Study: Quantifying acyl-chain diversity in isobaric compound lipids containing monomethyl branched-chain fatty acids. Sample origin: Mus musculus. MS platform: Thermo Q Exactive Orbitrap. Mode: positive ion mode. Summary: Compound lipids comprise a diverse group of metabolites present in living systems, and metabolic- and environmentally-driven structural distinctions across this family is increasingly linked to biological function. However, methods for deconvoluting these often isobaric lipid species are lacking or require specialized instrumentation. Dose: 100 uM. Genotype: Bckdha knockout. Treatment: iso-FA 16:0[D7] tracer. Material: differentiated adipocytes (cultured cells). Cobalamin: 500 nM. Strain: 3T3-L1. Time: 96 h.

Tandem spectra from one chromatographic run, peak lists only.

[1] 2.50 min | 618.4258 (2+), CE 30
87.0438 61
89.0594 100
92.0085 9
93.0417 9
101.0598 27
103.0752 16
115.0762 9
133.0857 61
147.1023 14
205.1455 9
246.1258 9
278.8035 8
288.9211 18
325.7624 9
484.4337 9

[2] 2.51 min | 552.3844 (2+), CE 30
87.0442 25
89.0595 100
92.0065 23
92.0124 28
100.4760 12
103.0756 24
113.0435 13
123.2839 14
131.0885 13
133.0855 63
140.1683 12
147.1017 32
163.1098 12
231.8058 14
252.8368 15
328.9303 15
380.8227 15
960.9384 16

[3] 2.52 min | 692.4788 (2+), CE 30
101.0593 19
103.0751 32
118.2773 12
133.0857 100
147.1010 32
177.1119 26
216.9217 34
226.9506 45
684.2041 19
979.7310 21

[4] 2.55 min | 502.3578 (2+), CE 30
73.0282 12
84.7174 6
87.0438 37
89.0594 100
90.0696 6
101.0596 21
103.0751 45
115.5537 5
117.0911 7
117.4468 6
121.0391 5
131.0699 8
133.0854 39
136.4048 6
147.1018 40
161.1176 9
177.1112 8
191.1282 8
205.1419 7
272.1607 6
285.0584 6
288.9234 7
466.9897 7
539.8163 7
765.1556 7

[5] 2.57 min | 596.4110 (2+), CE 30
87.0438 24
88.8407 14
89.0594 100
90.7491 11
92.0073 13
101.0593 20
103.0755 20
103.2458 10
116.3958 11
122.0118 11
133.0856 72
147.1009 23
199.7186 12
248.3789 12
272.1032 15
404.7263 13
496.6570 13
639.6602 13
909.8636 13

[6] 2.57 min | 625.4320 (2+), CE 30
87.0437 32
89.0597 100
92.0074 24
92.0122 15
98.9099 9
99.8173 11
101.0596 14
103.0751 19
105.6245 10
118.2590 9
128.7175 10
133.0858 45
147.1015 29
177.1123 29
213.6143 10
216.9212 10
226.9516 22
249.5723 13
352.0136 11

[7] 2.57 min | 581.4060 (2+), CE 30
87.0438 25
89.0596 100
92.0086 11
101.0597 14
103.0751 32
118.7263 6
131.0895 7
133.0858 59
147.1015 22
177.1111 15
191.1273 11
203.2763 8
235.1541 8
263.3578 8
746.7692 8
748.4527 7

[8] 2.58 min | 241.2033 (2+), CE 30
58.0653 100
59.0685 2
67.0541 3
81.0698 15
84.0805 6
95.0852 2
102.1274 5
123.1165 33
124.1197 3
140.1430 10
151.0721 5
241.2034 32
342.2624 67
343.2663 11
464.3733 2

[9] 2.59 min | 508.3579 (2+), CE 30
73.0282 12
74.6804 7
75.3609 7
76.7720 7
87.0438 24
89.0594 100
92.0074 12
92.0119 17
96.8176 8
101.0593 23
103.0752 32
122.5948 7
133.0858 46
140.3495 8
144.1001 8
147.1015 25
172.6331 8
173.8267 9
177.1103 9
187.1607 8
191.1283 12
203.5148 8
330.4980 9
372.8321 9
702.8036 10
780.8293 9
832.3719 9

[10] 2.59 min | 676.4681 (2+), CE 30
101.0593 41
103.0752 35
109.0745 11
129.0913 10
133.0854 100
137.2911 10
147.1015 37
155.7595 9
174.9624 9
175.0972 11
177.1113 22
191.1273 23
212.9585 9
320.1375 10
382.5832 10
390.5039 12
543.2590 10
580.4832 11
804.9313 11
960.2520 13

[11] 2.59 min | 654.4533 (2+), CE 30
92.0077 18
94.0701 15
101.0597 19
103.0751 38
129.0901 14
133.0855 100
147.1015 45
175.0957 15
191.1263 30
207.0032 15
236.6262 15
240.3833 13
241.4866 12
297.9482 15
317.5781 13
355.0819 13
355.5692 15
361.1801 17
364.7776 15
519.5095 19
590.3479 16
615.3916 14
806.8296 16
830.5500 14
985.8130 16

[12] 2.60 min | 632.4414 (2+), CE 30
88.7533 6
89.0596 100
92.0078 13
93.6435 6
101.0597 30
103.0753 30
128.8861 6
129.0914 7
131.0706 6
133.0857 70
147.1016 25
172.9606 6
177.1121 14
180.3380 6
189.0499 8
191.1277 15
235.1544 7
268.4854 7
304.3636 8
458.2060 7
1006.1536 9

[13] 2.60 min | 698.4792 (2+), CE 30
101.0594 51
103.0752 39
133.0857 100
145.8789 24
147.1010 33
210.7082 22
211.1920 20
270.6978 20
272.1522 21
272.4679 26
311.3695 23
706.4589 27
1132.4976 26
1137.3456 25
1321.4647 25

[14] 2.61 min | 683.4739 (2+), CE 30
101.0594 29
103.0752 44
117.0907 14
129.0903 21
133.0852 100
147.1014 43
151.5956 15
191.1277 21
326.9596 17
439.4404 20
598.3655 18
608.0375 20
1228.7535 22

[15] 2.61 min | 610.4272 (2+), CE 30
85.4936 9
87.0438 32
89.0595 100
92.0073 19
92.0130 16
101.0596 25
103.0752 30
116.5955 9
133.0856 62
141.9734 9
147.1016 33
172.9445 10
177.1102 12
191.1288 13
203.6697 11
236.6698 10
345.4114 12
776.0496 11

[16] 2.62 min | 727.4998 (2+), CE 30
103.0391 14
109.1087 17
133.0858 100
147.0698 16
147.1010 31
149.0819 15
165.3939 17
167.8049 16
177.1124 23
191.1279 18
250.6665 17
251.2897 17
263.5538 19
299.1535 17
313.0039 19
399.5874 18
495.7200 19
972.7067 22
1423.7672 20

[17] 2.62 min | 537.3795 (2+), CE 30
75.2313 12
87.0438 25
87.5559 12
89.0594 100
92.0091 16
94.0695 13
101.0594 12
103.0752 25
116.0826 12
131.0704 11
133.0858 49
140.7057 12
147.1014 31
160.9018 12
191.1266 13
257.8637 13
271.3767 13
282.2778 22
300.0671 13
330.9027 13
1012.2535 16

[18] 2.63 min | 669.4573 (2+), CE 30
116.3977 29
117.0912 40
133.0853 100
177.1113 45
186.8961 31
272.6682 30
285.3767 33
628.1556 39
938.2747 40

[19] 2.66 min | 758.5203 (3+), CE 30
159.1368 10
161.1164 3
173.1169 6
173.1916 3
177.1113 35
184.0732 100
189.1471 10
191.1264 17
203.1628 7
205.1420 5
221.1376 5
235.1529 6
249.1692 5
284.3555 4
297.1859 5
354.5957 4
591.0496 5
1209.7354 5
1778.1293 6

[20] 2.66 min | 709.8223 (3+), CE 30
146.1250 9
147.1008 66
159.1377 27
161.1161 18
173.1163 13
175.0955 14
177.1113 100
189.1471 31
191.1273 73
195.1232 12
195.1416 12
203.1623 10
205.1420 13
213.4398 10
221.1371 23
235.1525 24
241.6736 13
249.1687 14
288.8054 14
355.3412 13
521.4687 13
539.4491 15
655.1219 16
665.5669 14
1566.5085 17

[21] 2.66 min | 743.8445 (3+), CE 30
157.1228 11
159.1368 29
161.1168 21
175.1309 9
177.1115 100
184.0732 91
189.1112 13
189.1474 39
189.6298 10
191.1269 84
192.1297 9
198.5588 9
203.1638 17
205.1430 23
221.1373 15
235.1528 34
242.2144 11
283.9465 11
293.1924 12
297.1891 12
367.2309 15
560.8719 15
644.1303 16
1052.3964 18
2122.8196 19

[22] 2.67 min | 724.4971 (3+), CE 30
158.3664 6
159.1370 24
161.1160 15
173.1171 16
174.1561 7
175.1324 9
177.1123 100
189.1473 30
191.1276 57
192.1310 8
203.1636 20
205.1427 20
219.1578 10
221.1374 12
235.1539 16
414.8606 9
425.1120 9
594.4183 10
636.6461 10
1373.3783 13
1505.8002 13

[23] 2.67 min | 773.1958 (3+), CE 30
159.1372 25
161.1169 22
161.1288 8
164.1560 8
171.2559 7
173.1160 19
175.0956 9
175.1326 9
177.1116 100
178.1145 16
184.0729 14
187.1308 8
189.1474 34
191.1266 68
203.1637 18
205.1427 20
217.1254 8
221.1361 14
225.2497 8
235.1527 29
249.1677 12
279.1796 14
351.2343 10
409.5268 10
421.3947 10
469.2957 12
1310.0239 13

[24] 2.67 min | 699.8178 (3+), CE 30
145.0852 8
145.1217 65
145.1485 6
147.1011 68
159.1368 27
161.1163 21
173.1168 20
175.0946 8
175.1317 11
177.1115 100
189.1472 45
191.1267 75
203.1636 17
205.1428 21
209.2495 7
221.1373 16
235.1528 24
249.1690 13
329.6164 7
402.1297 7
490.5396 8
610.8425 10
633.1478 9
1080.6814 10
1124.7130 11
1204.9421 11

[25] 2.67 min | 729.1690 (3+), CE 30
152.9375 5
159.1369 28
161.1167 19
169.1147 6
173.1170 19
175.1317 9
177.1117 100
189.1474 36
191.1267 64
191.7582 7
203.1637 21
205.1432 16
213.1402 8
219.1579 8
221.1375 12
235.1530 13
249.1699 12
279.1795 10
309.7314 9
337.2200 9
374.5418 10
1173.2280 12
1232.8474 12
1287.0836 12

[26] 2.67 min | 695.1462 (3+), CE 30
145.1223 52
146.1247 11
147.1013 58
159.1369 32
161.1160 18
173.1160 21
175.0952 12
175.1325 8
177.1114 100
178.1155 9
179.7611 7
189.1473 44
191.1267 67
192.1313 6
203.1637 23
205.1432 25
221.1374 16
235.1531 29
249.1691 9
281.4939 7
293.1921 9
337.2231 8
340.4378 7
486.3302 9
500.3428 9
769.9151 9
851.5791 10
940.6077 11
1205.7903 9
1206.3855 9
1309.2134 11

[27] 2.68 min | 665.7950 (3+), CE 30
138.9447 6
143.1055 9
144.7800 5
145.0854 10
145.1218 69
147.1007 78
159.1373 34
161.1161 16
173.1169 14
175.0972 7
175.1326 7
177.1115 100
182.1214 7
189.1474 37
191.1266 70
203.1635 29
205.1429 18
221.1374 16
229.6776 6
234.6626 7
235.1527 29
249.1692 17
337.2223 11
352.5870 8
755.8555 9
916.1669 9
999.7315 11
1064.7574 9
1125.3551 9
1720.6184 10

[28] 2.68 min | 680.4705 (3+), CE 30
143.1055 5
145.1220 68
146.1254 5
147.1014 74
148.2057 5
159.1376 39
161.1169 17
171.1017 8
173.1170 15
175.0965 9
175.1160 5
175.1318 15
177.1119 100
189.1326 8
189.1477 43
191.1274 73
192.1303 11
203.1639 32
205.1441 23
219.1579 9
221.1375 17
235.1531 22
249.1692 17
263.1844 7
279.1811 12
293.1974 11
301.8592 6
309.5433 7
337.2230 9
382.6191 9
492.7441 8
532.9249 9
600.6152 9
839.0405 9
1308.7653 10
1940.0040 12

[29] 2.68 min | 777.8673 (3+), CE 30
161.1172 14
171.9510 5
173.1168 23
173.1527 5
173.7291 6
175.0964 9
177.1118 100
178.1155 11
189.1478 41
191.1274 85
192.1315 12
203.1637 24
205.1430 30
207.1586 6
210.7922 6
219.1593 8
221.1384 11
235.1547 20
241.1713 8
249.1708 19
250.0974 8
272.0587 6
317.4979 7
344.0040 7
375.8397 8
505.2490 8
694.6246 8
1086.5271 10
1516.0223 12

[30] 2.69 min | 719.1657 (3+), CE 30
148.1037 5
159.1371 43
160.1084 6
161.1161 14
162.4590 3
169.1153 4
173.1168 17
175.0954 13
175.1324 12
177.1116 100
187.1313 5
189.1114 7
189.1477 35
191.1270 70
203.1635 23
205.1422 32
205.6970 4
209.0386 4
217.1777 4
219.1575 9
221.1373 18
232.5498 4
235.1530 32
235.1773 6
239.1492 7
249.1685 13
279.1799 11
293.1944 11
337.2193 8
351.2373 7
381.2559 7
420.1518 6
439.2925 7
634.9874 6
864.5842 7
2106.0957 9

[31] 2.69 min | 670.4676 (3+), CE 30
143.1055 5
145.0848 12
145.1222 83
147.1008 83
151.0964 5
159.1373 44
161.1167 16
173.1168 17
175.0951 8
175.1316 10
177.1115 100
178.1145 8
189.1105 7
189.1476 38
191.1269 81
203.1635 27
205.1422 29
214.6395 6
219.1603 7
221.1375 17
222.9038 6
235.1532 30
249.1677 16
279.1794 13
293.1927 11
325.7434 7
325.8183 7
354.8679 6
355.2357 7
383.5755 7
395.2634 7
720.4818 7
1087.1481 8
1088.3292 10
1469.7877 9
1832.9789 10

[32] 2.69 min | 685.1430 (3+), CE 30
145.0853 11
145.1218 66
147.1007 79
148.1042 6
159.1371 41
161.1167 12
173.1170 11
175.0963 8
175.1317 13
177.1115 100
178.1143 9
189.1120 6
189.1479 40
190.1536 6
191.1269 62
192.1311 7
203.1641 31
203.1799 6
204.1661 7
205.1420 24
221.1372 11
235.1527 20
239.1476 6
249.1680 15
249.6845 6
251.1878 6
252.4904 6
279.1775 11
280.6720 6
363.4656 6
410.9440 7
518.0782 7
780.1033 8
1642.4857 9
1916.2415 9
1957.9713 9

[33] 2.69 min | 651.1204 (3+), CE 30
140.0924 6
143.1057 7
145.0853 7
145.1219 59
146.0932 6
147.1012 63
148.1043 8
159.1372 35
161.1168 15
162.1192 5
168.5094 5
173.1163 9
175.0964 8
175.1326 9
177.1115 100
189.1473 32
191.1271 61
203.1634 21
205.1420 20
221.1385 13
233.1731 5
235.1527 14
249.1690 12
279.1779 11
293.1964 9
309.1896 6
323.2049 9
354.6148 6
409.3877 7
454.8523 7
603.7471 8
913.3876 9

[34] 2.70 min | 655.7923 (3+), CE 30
145.0848 13
145.1223 81
146.1245 10
147.1012 95
148.1035 6
159.1374 50
161.1161 14
173.1170 10
174.2263 6
175.0965 7
175.1317 10
177.1114 100
178.1154 8
187.1329 6
189.1111 9
189.1480 33
190.1525 7
191.1266 80
192.1302 8
203.1636 36
205.1420 29
221.1363 12
235.1538 28
243.1395 6
249.1690 19
251.1831 6
256.6915 7
265.1641 7
279.1793 7
293.1946 10
337.2204 11
418.1443 8
482.6084 7
923.5551 8
983.1779 8
1721.6881 10

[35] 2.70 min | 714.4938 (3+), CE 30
147.1015 68
148.1049 7
158.3875 7
159.1375 49
161.1170 9
173.1172 8
175.0955 6
175.1320 14
177.1118 100
178.1145 10
189.1483 37
190.1523 7
191.1278 73
193.1440 6
203.1640 28
205.1432 27
215.3952 9
219.1234 7
221.1373 9
235.1530 21
242.1620 8
249.1678 11
279.1811 8
293.1987 8
335.9546 7
342.4769 10
404.7966 8
996.0475 10
1762.3021 12
1908.6949 13

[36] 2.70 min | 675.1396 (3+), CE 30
143.1064 8
145.0852 12
145.1222 77
146.1252 5
147.1013 82
159.1374 47
161.1161 17
173.1168 13
175.0962 9
175.1319 10
177.1114 100
178.1143 7
187.1315 6
189.1482 34
191.1268 72
203.1639 32
205.1425 24
219.1579 10
221.1374 12
235.1529 29
247.1909 6
249.1690 17
279.1794 11
281.1945 6
293.1968 8
297.1872 6
323.2049 6
337.2202 8
395.2632 7
616.4273 6
696.8618 6
697.3309 5
748.4913 6
771.2346 6
1109.1008 8
1220.9834 6

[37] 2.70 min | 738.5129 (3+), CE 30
159.1373 43
161.1168 15
173.1168 18
175.0965 11
175.1319 9
177.1115 100
189.1473 30
191.1270 54
192.1304 6
203.1636 25
205.1421 27
219.1589 8
221.1372 14
235.1528 21
249.1690 10
256.6917 8
395.5276 8
1130.8158 9
1739.9281 11

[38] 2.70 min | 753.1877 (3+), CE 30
159.1371 50
161.1170 24
173.1528 9
175.0973 9
177.1118 100
189.1474 36
191.1272 76
203.1638 29
205.1430 29
214.8426 8
217.1764 11
219.1581 10
221.1390 14
221.6554 10
235.1530 30
249.1694 12
255.1889 9
295.5250 9
414.1794 10
865.1466 13
1511.1660 15
2122.3057 15

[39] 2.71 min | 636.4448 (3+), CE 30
133.0856 100
134.0888 7
145.0148 2
145.1222 30
147.1012 39
148.1043 4
159.1375 21
161.1162 5
173.1171 4
175.0963 7
175.1315 6
177.1115 42
178.1146 4
182.1209 3
189.1104 4
189.1477 18
191.1269 39
203.1637 16
204.1647 3
205.1419 12
207.1573 3
211.0002 3
221.1387 8
235.1527 7
249.1675 8
293.1943 6
323.2071 5
372.0472 4
425.2737 4
456.3172 5
1085.3784 5

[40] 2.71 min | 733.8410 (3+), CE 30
159.1376 65
161.1162 30
161.1423 6
173.1162 17
174.1869 7
175.0954 8
177.1116 100
179.5275 6
184.0729 10
188.5217 7
189.1322 7
189.1472 42
190.1506 6
191.1269 90
192.1324 8
203.1637 44
204.1669 8
205.1431 40
216.4856 6
219.1579 17
221.1373 22
223.9272 6
235.1526 38
239.1488 9
249.1680 18
293.1939 11
307.2094 10
653.9798 10
654.0932 9
1731.5676 11
1744.3916 14
